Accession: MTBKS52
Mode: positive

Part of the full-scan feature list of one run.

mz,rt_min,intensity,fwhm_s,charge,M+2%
103.957,15.19,1.8e1,13,-,-
124.965,15.19,1.6e1,9,-,-
472.333,15.19,1.5e1,3,-,-
137.967,15.19,1.4e1,4,-,-
594.599,15.20,5.0e1,6,-,-
658.643,15.20,2.3e1,8,-,-
642.589,15.20,1.8e1,4,-,-
647.421,15.20,1.5e1,5,-,-
703.690,15.20,1.0e1,5,-,-
515.356,15.20,5.2e1,10,-,-
633.625,15.20,2.2e1,3,-,-
241.886,15.20,2.1e1,16,-,-
561.520,15.20,2.0e1,7,-,-
611.639,15.20,1.9e1,6,-,-
494.815,15.20,1.8e1,4,-,-
102.128,15.20,1.2e1,11,-,-
314.274,15.20,1.2e1,5,-,-
538.539,15.21,4.7e1,5,-,-
606.593,15.21,4.5e1,13,-,-
630.595,15.21,2.3e1,4,-,-
258.910,15.21,1.5e1,5,-,-
284.911,15.22,4.8e1,6,-,-
578.557,15.22,4.4e1,3,-,-
537.522,15.22,2.6e1,10,-,-
313.906,15.22,2.1e1,4,-,-
302.979,15.22,1.9e1,8,-,-
659.633,15.22,1.4e1,5,-,-
592.575,15.23,4.3e1,4,-,-
508.273,15.23,3.3e1,10,1,-
100.959,15.23,3.1e1,12,-,-
511.509,15.23,1.9e1,6,-,-
178.994,15.23,1.7e1,6,-,-
165.990,15.24,5.0e1,6,-,-
101.507,15.24,4.1e1,39,-,-
141.959,15.24,4.0e1,5,-,-
534.500,15.24,3.9e1,23,-,-
146.981,15.24,2.9e1,14,-,-
652.677,15.24,2.4e1,2,-,-
247.876,15.24,1.5e1,3,-,-
125.973,15.24,1.2e1,10,-,-
593.587,15.25,2.3e1,4,-,-
692.692,15.25,2.1e1,8,-,-
167.988,15.25,2.0e1,9,-,-
682.624,15.25,1.4e1,7,-,-
575.540,15.25,1.4e1,3,-,-
504.443,15.25,1.0e1,4,-,-
639.163,15.25,1.0e1,4,-,-
522.503,15.25,4.1e1,20,-,-
117.961,15.25,2.8e1,22,-,-
553.551,15.25,2.2e1,7,-,-
715.193,15.25,2.1e1,10,-,-
656.616,15.25,2.1e1,3,-,-
611.634,15.25,2.0e1,4,-,-
137.964,15.25,1.7e1,11,-,-
617.577,15.25,1.4e1,9,-,-
654.603,15.25,1.3e1,4,-,-
675.664,15.25,1.1e1,4,-,-
580.577,15.26,4.0e1,6,-,-
590.563,15.26,3.7e1,15,-,-
484.480,15.26,2.1e1,6,-,-
113.517,15.26,1.7e1,7,-,-
495.480,15.26,1.5e1,6,-,-
659.623,15.26,1.2e1,4,-,-
245.877,15.27,3.8e1,6,-,-
113.965,15.27,3.3e1,12,-,-
541.548,15.27,2.4e1,6,-,-
572.505,15.27,2.2e1,4,-,-
559.387,15.27,2.1e1,5,-,-
693.724,15.27,1.2e1,3,-,-
508.489,15.28,4.3e1,3,1,-
244.885,15.28,2.2e1,10,-,-
587.544,15.28,1.6e1,4,-,-
646.623,15.29,4.2e1,10,-,-
568.574,15.29,3.6e1,6,-,-
138.980,15.29,3.3e1,12,-,-
624.639,15.29,3.0e1,5,-,-
565.554,15.29,3.0e1,7,-,-
506.471,15.29,2.6e1,5,-,-
586.549,15.29,2.1e1,5,-,-
635.618,15.29,1.8e1,7,-,-
450.396,15.29,1.7e1,4,-,-
563.537,15.30,2.8e1,7,-,-
593.272,15.30,2.5e1,3,-,-
156.992,15.30,2.4e1,11,-,-
603.408,15.30,1.4e1,6,-,-
456.455,15.30,1.2e1,9,-,-
578.567,15.31,4.8e1,5,-,-
592.583,15.31,4.7e1,5,-,-
138.983,15.31,3.1e1,6,-,-
562.134,15.31,2.7e1,4,-,-
625.649,15.31,2.6e1,5,-,-
551.525,15.31,2.3e1,4,-,-
558.497,15.31,2.3e1,6,-,-
542.542,15.31,2.2e1,6,-,-
428.313,15.31,2.2e1,7,-,-
182.194,15.31,1.2e1,7,-,-
112.359,15.31,1.1e1,4,-,-
589.557,15.31,1.7e1,6,-,-
547.503,15.31,1.7e1,11,-,-
101.963,15.31,1.3e1,6,-,-
524.518,15.32,4.6e1,5,-,-
284.912,15.32,3.8e1,3,-,-
662.666,15.32,3.3e1,10,-,-
648.639,15.32,3.2e1,14,-,-
633.607,15.32,2.0e1,4,-,-
521.499,15.32,1.7e1,3,-,-
514.523,15.32,1.7e1,7,-,-
663.651,15.32,1.7e1,2,-,-
528.550,15.32,1.5e1,4,-,-
215.126,15.32,1.2e1,3,-,-
112.114,15.32,1.1e1,7,-,-
510.503,15.33,4.6e1,12,-,-
636.634,15.33,4.3e1,5,-,-
526.528,15.33,4.3e1,9,-,-
533.487,15.33,1.7e1,4,-,-
338.337,15.33,1.6e1,8,-,-
112.087,15.33,1.3e1,4,-,-
111.788,15.33,1.1e1,4,-,-
701.656,15.33,1.0e1,4,-,-
223.993,15.34,4.7e1,6,-,-
245.882,15.34,3.8e1,7,-,-
520.481,15.34,3.3e1,3,-,-
577.544,15.34,3.1e1,5,-,-
498.500,15.34,2.9e1,11,-,-
140.962,15.34,2.5e1,3,-,-
301.152,15.34,1.5e1,4,-,-
638.652,15.35,3.8e1,10,-,-
610.625,15.35,3.8e1,6,-,-
109.519,15.35,1.7e1,5,-,-
569.572,15.35,1.6e1,3,-,-
470.472,15.35,1.5e1,6,-,-
509.480,15.35,1.4e1,2,-,-
674.652,15.36,2.9e1,9,-,-
706.695,15.36,1.4e1,4,-,-
622.630,15.36,4.6e1,11,1,-
534.504,15.36,3.9e1,12,-,-
662.653,15.36,3.5e1,11,-,-
549.519,15.36,2.6e1,7,-,-
117.962,15.36,2.4e1,9,-,-
601.546,15.36,1.9e1,4,-,-
704.697,15.36,1.5e1,9,-,-
124.962,15.36,1.3e1,3,-,-
550.534,15.37,5.6e1,15,-,-
660.641,15.37,3.5e1,17,-,-
593.583,15.37,3.2e1,8,-,-
506.477,15.37,2.6e1,8,-,-
112.966,15.37,1.6e1,3,-,-
223.989,15.38,4.3e1,23,-,-
605.568,15.38,2.7e1,5,-,-
600.548,15.38,2.5e1,7,-,-
619.600,15.38,2.1e1,18,-,-
241.889,15.38,2.0e1,6,-,-
494.803,15.38,1.8e1,5,-,-
538.534,15.39,5.5e1,14,1,-
632.613,15.39,4.4e1,16,-,-
522.506,15.39,4.3e1,6,1,-
284.911,15.39,3.6e1,7,-,-
649.649,15.39,3.0e1,8,-,-
553.558,15.39,2.9e1,3,-,-
621.620,15.39,2.4e1,13,-,-
678.685,15.39,2.3e1,9,-,-
167.985,15.39,2.2e1,5,-,-
441.296,15.39,1.4e1,5,-,-
585.519,15.39,1.3e1,4,-,-
495.470,15.39,1.3e1,3,-,-
616.579,15.40,3.9e1,12,-,-
560.519,15.40,3.6e1,6,-,-
515.350,15.40,3.3e1,4,-,-
286.907,15.40,2.4e1,6,-,-
652.673,15.40,2.1e1,4,-,-
285.911,15.40,1.0e1,4,-,-
636.635,15.41,4.2e1,4,-,-
496.481,15.41,3.4e1,12,-,-
630.588,15.41,2.8e1,7,-,-
651.658,15.41,2.3e1,8,-,-
511.516,15.41,1.9e1,8,-,-
549.510,15.41,1.9e1,4,-,-
542.566,15.41,1.6e1,5,-,-
137.969,15.41,1.3e1,3,-,-
540.550,15.42,5.3e1,7,-,-
512.516,15.42,3.6e1,18,1,-
596.609,15.42,3.6e1,22,-,-
591.570,15.42,2.9e1,21,-,-
551.539,15.42,2.8e1,6,-,-
482.467,15.42,2.7e1,10,-,-
664.681,15.42,2.6e1,4,-,-
593.593,15.42,2.4e1,6,-,-
584.613,15.42,2.3e1,4,-,-
508.485,15.42,4.1e1,5,-,-
586.537,15.42,3.3e1,6,-,-
628.593,15.42,3.0e1,7,-,-
666.687,15.42,2.6e1,10,-,-
527.544,15.42,2.5e1,3,-,-
535.500,15.42,2.2e1,11,-,-
572.520,15.42,2.2e1,10,-,-
708.721,15.42,1.9e1,3,-,-
668.600,15.42,1.7e1,5,-,-
113.517,15.42,1.4e1,8,-,-
526.537,15.43,3.6e1,3,-,-
672.642,15.43,2.6e1,5,-,-
529.248,15.43,2.3e1,6,-,-
156.989,15.43,2.1e1,6,-,-
256.918,15.43,1.4e1,5,-,-
634.623,15.44,4.2e1,16,-,-
662.655,15.44,3.6e1,4,1,-
138.979,15.44,2.7e1,15,-,-
702.671,15.44,2.2e1,6,-,-
468.454,15.44,1.9e1,7,-,-
581.577,15.45,2.9e1,3,-,-
684.650,15.45,1.9e1,16,-,-
142.989,15.46,4.5e1,18,-,-
607.587,15.46,2.8e1,6,-,-
114.013,15.46,1.9e1,4,-,-
136.023,15.46,1.3e1,5,-,-
494.473,15.47,3.3e1,10,-,-
674.658,15.47,3.0e1,6,-,-
471.322,15.47,2.8e1,5,-,-
532.484,15.47,2.8e1,6,-,-
688.672,15.47,2.4e1,6,-,-
546.494,15.47,2.4e1,6,-,-
645.616,15.47,2.2e1,5,-,-
504.471,15.47,1.3e1,4,-,-
182.191,15.47,1.1e1,6,-,-
594.597,15.48,5.2e1,12,-,-
383.279,15.48,5.0e1,4,-,-
582.593,15.48,4.1e1,8,-,-
700.650,15.48,1.7e1,5,-,-
573.526,15.48,1.4e1,4,-,-
608.614,15.48,4.7e1,5,-,-
496.488,15.48,3.7e1,10,-,-
560.510,15.48,3.7e1,9,-,-
553.552,15.48,3.5e1,14,-,-
413.273,15.48,2.7e1,5,-,-
569.582,15.48,1.9e1,6,-,-
102.128,15.48,1.6e1,6,-,-
509.491,15.48,1.6e1,5,-,-
510.501,15.49,4.5e1,20,-,-
579.565,15.49,3.1e1,5,-,-
525.522,15.49,2.4e1,18,-,-
558.490,15.49,2.2e1,7,-,-
626.557,15.49,2.0e1,5,-,-
625.649,15.49,1.9e1,6,-,-
256.913,15.49,1.4e1,3,-,-
522.501,15.50,4.7e1,8,-,-
572.520,15.50,2.8e1,4,-,-
605.583,15.50,2.7e1,8,-,-
647.630,15.50,2.5e1,9,-,-
514.539,15.50,1.8e1,7,-,-
137.965,15.50,1.2e1,9,-,-
730.709,15.50,1.1e1,8,-,-
568.572,15.51,4.3e1,5,-,-
313.274,15.51,4.1e1,6,-,-
676.669,15.51,3.6e1,13,-,-
586.532,15.51,2.6e1,9,-,-
637.646,15.51,2.4e1,3,-,-
508.279,15.51,2.3e1,10,-,-
654.594,15.51,2.0e1,6,-,-
714.684,15.51,1.8e1,12,-,-
156.993,15.51,1.8e1,4,-,-
167.989,15.51,1.7e1,11,-,-
622.622,15.52,4.5e1,6,-,-
609.614,15.52,3.0e1,8,-,-
542.557,15.52,2.2e1,8,-,-
244.883,15.52,1.5e1,4,-,-
597.618,15.53,2.6e1,10,-,-
494.463,15.53,2.5e1,7,-,-
665.670,15.53,2.3e1,5,-,-
611.633,15.53,2.2e1,7,-,-
687.664,15.53,1.7e1,12,-,-
521.485,15.53,1.5e1,7,-,-
505.251,15.53,1.4e1,4,-,-
485.488,15.53,1.1e1,4,-,-
600.543,15.53,3.1e1,3,-,-
146.984,15.53,2.8e1,17,-,-
523.511,15.53,2.7e1,5,-,-
690.684,15.53,2.5e1,5,-,-
614.573,15.53,2.5e1,9,-,-
149.028,15.53,1.2e1,13,-,-
481.447,15.53,1.0e1,6,-,-
186.982,15.54,5.3e1,15,-,-
648.634,15.54,5.2e1,11,-,-
524.519,15.54,5.1e1,14,-,-
662.645,15.54,3.9e1,3,-,-
647.620,15.54,2.5e1,5,-,-
558.511,15.54,2.4e1,5,-,-
629.584,15.54,2.3e1,7,-,-
229.145,15.54,1.8e1,14,-,-
457.326,15.54,1.8e1,5,-,-
700.688,15.54,1.7e1,3,-,-
685.638,15.54,1.4e1,3,-,-
579.574,15.55,3.5e1,5,-,-
284.910,15.55,2.9e1,4,-,-
547.504,15.55,2.5e1,10,-,-
661.662,15.55,2.2e1,8,-,-
643.608,15.55,1.7e1,10,-,-
111.780,15.55,1.4e1,5,-,-
562.529,15.56,5.6e1,4,-,-
577.542,15.56,3.0e1,3,-,-
570.597,15.56,2.3e1,5,-,-
100.961,15.56,2.0e1,4,-,-
509.481,15.56,1.9e1,5,-,-
613.542,15.56,1.5e1,7,-,-
486.500,15.56,1.4e1,5,-,-
466.445,15.56,1.1e1,5,-,-
551.530,15.57,3.8e1,10,-,-
589.554,15.57,2.4e1,3,-,-
598.621,15.57,2.2e1,5,-,-
675.660,15.57,1.7e1,7,-,-
117.960,15.57,1.5e1,3,-,-
612.657,15.57,1.2e1,5,-,-
637.649,15.58,3.2e1,6,-,-
101.508,15.58,2.9e1,12,-,-
689.670,15.58,1.8e1,3,-,-
246.878,15.58,1.2e1,4,-,-
595.609,15.59,2.9e1,10,-,-
621.622,15.59,2.8e1,6,-,-
383.276,15.59,2.5e1,7,-,-
698.649,15.59,2.4e1,6,-,-
656.615,15.59,2.3e1,5,-,-
726.693,15.59,1.4e1,4,-,-
660.648,15.59,3.4e1,6,-,-
663.668,15.59,2.6e1,6,-,-
575.540,15.59,2.5e1,4,-,-
677.684,15.59,1.8e1,6,-,-
565.546,15.60,4.5e1,21,-,-
284.915,15.60,2.7e1,4,-,-
633.621,15.60,2.6e1,6,-,-
518.473,15.60,2.2e1,6,-,-
651.672,15.60,2.0e1,9,-,-
301.149,15.60,1.4e1,3,-,-
699.662,15.60,1.0e1,4,-,-
634.629,15.61,4.8e1,6,-,-
508.492,15.61,4.7e1,12,-,-
644.612,15.61,4.2e1,20,-,-
638.662,15.61,3.5e1,8,-,-
649.650,15.61,2.5e1,12,-,-
617.577,15.61,2.4e1,8,-,-
527.536,15.61,1.7e1,5,-,-
468.448,15.61,1.3e1,6,-,-
541.213,15.61,1.2e1,4,-,-
481.454,15.61,1.1e1,5,-,-
624.646,15.62,4.0e1,13,-,-
520.484,15.62,3.5e1,11,-,-
584.508,15.62,2.1e1,7,-,-
611.641,15.62,2.0e1,4,-,-
626.570,15.62,1.9e1,4,-,-
559.505,15.62,1.6e1,6,-,-
497.477,15.62,1.4e1,5,-,-
772.760,15.62,1.0e1,5,-,-
588.549,15.63,4.7e1,13,-,-
534.503,15.63,4.3e1,9,-,-
569.583,15.63,3.3e1,11,-,-
138.977,15.63,2.0e1,2,-,-
244.879,15.63,1.4e1,3,-,-
101.962,15.63,1.3e1,4,-,-
339.350,15.63,1.2e1,3,-,-
672.648,15.64,4.3e1,10,-,-
567.564,15.64,3.8e1,5,-,-
523.502,15.64,2.5e1,6,-,-
702.693,15.64,2.5e1,4,-,-
642.598,15.64,2.5e1,7,-,-
691.690,15.64,1.3e1,5,-,-
522.504,15.64,3.8e1,6,-,-
614.568,15.64,3.3e1,5,-,-
692.700,15.64,2.9e1,6,-,-
555.566,15.64,2.5e1,6,-,-
603.574,15.64,2.3e1,7,-,-
677.668,15.64,2.0e1,5,-,-
466.434,15.64,1.3e1,7,-,-
483.469,15.64,1.2e1,8,-,-
603.423,15.64,1.1e1,5,-,-
630.594,15.65,3.4e1,3,-,-
619.601,15.65,2.6e1,6,-,-
100.959,15.65,1.8e1,5,-,-
533.487,15.65,1.7e1,11,-,-
668.598,15.65,1.6e1,6,-,-
478.436,15.65,1.4e1,6,-,-
657.630,15.65,1.4e1,4,-,-
101.966,15.65,1.1e1,4,-,-
582.597,15.66,4.8e1,9,-,-
652.657,15.66,3.9e1,4,-,-
413.270,15.66,3.1e1,12,-,-
595.598,15.66,3.0e1,4,-,-
480.455,15.66,2.2e1,6,-,-
229.137,15.66,2.2e1,5,-,-
715.199,15.66,2.1e1,16,-,-
301.139,15.66,2.1e1,5,-,-
528.554,15.66,2.0e1,6,-,-
140.958,15.66,1.7e1,6,-,-
673.628,15.66,1.6e1,5,-,-
117.961,15.66,1.1e1,7,-,-
638.647,15.67,4.8e1,4,-,-
602.570,15.67,4.2e1,8,-,-
338.343,15.67,3.9e1,11,-,-
658.629,15.67,3.8e1,17,-,-
165.988,15.67,3.0e1,8,-,-
520.490,15.67,2.8e1,5,-,-
615.568,15.67,2.6e1,5,-,-
661.642,15.67,2.6e1,3,-,-
665.680,15.67,2.4e1,6,-,-
